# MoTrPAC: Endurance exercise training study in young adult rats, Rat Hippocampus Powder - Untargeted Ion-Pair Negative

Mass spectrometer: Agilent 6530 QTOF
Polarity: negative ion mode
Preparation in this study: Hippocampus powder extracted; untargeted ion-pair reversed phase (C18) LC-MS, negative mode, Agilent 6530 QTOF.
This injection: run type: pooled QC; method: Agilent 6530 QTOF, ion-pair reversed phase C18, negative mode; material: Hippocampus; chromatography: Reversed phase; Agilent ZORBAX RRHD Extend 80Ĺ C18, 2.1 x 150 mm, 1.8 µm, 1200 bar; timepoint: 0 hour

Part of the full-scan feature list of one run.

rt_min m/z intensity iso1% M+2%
7.70 663.142 8.9e2 - -
7.70 734.920 8.3e2 - -
7.70 623.981 7.8e2 - -
7.71 305.023 1.9e3 - -
7.71 299.006 1.9e3 - -
7.71 593.020 1.8e3 - -
7.71 704.975 1.5e3 - -
7.71 496.162 1.1e3 - -
7.71 744.990 8.9e2 - -
7.71 474.143 7.9e2 - -
7.73 669.005 2.4e3 - -
7.73 540.971 1.7e3 - -
7.73 482.981 1.6e3 - -
7.73 378.187 1.6e3 - -
7.73 664.962 1.3e3 - -
7.73 682.951 1.2e3 - -
7.73 728.969 1.2e3 - -
7.73 464.015 1.1e3 - -
7.73 752.980 1.1e3 - -
7.75 469.028 3.4e3 - -
7.75 604.975 2.3e3 - -
7.75 545.014 2.3e3 - -
7.75 556.970 1.9e3 - -
7.75 472.146 1.5e3 - -
7.75 578.164 1.5e3 - -
7.75 416.980 1.4e3 - -
7.75 564.981 1.4e3 - -
7.75 750.999 1.3e3 - -
7.75 792.994 1.2e3 - -
7.75 608.965 1.0e3 - -
7.75 475.122 9.9e2 - -
7.75 804.945 8.2e2 - -
7.76 381.009 3.3e3 - -
7.76 511.017 2.6e3 - -
7.76 628.991 2.2e3 46 -
7.76 143.992 1.8e3 - -
7.76 457.148 9.5e2 - -
7.76 381.164 8.9e2 - -
7.76 543.944 8.7e2 - -
7.78 59.015 3.0e3 - -
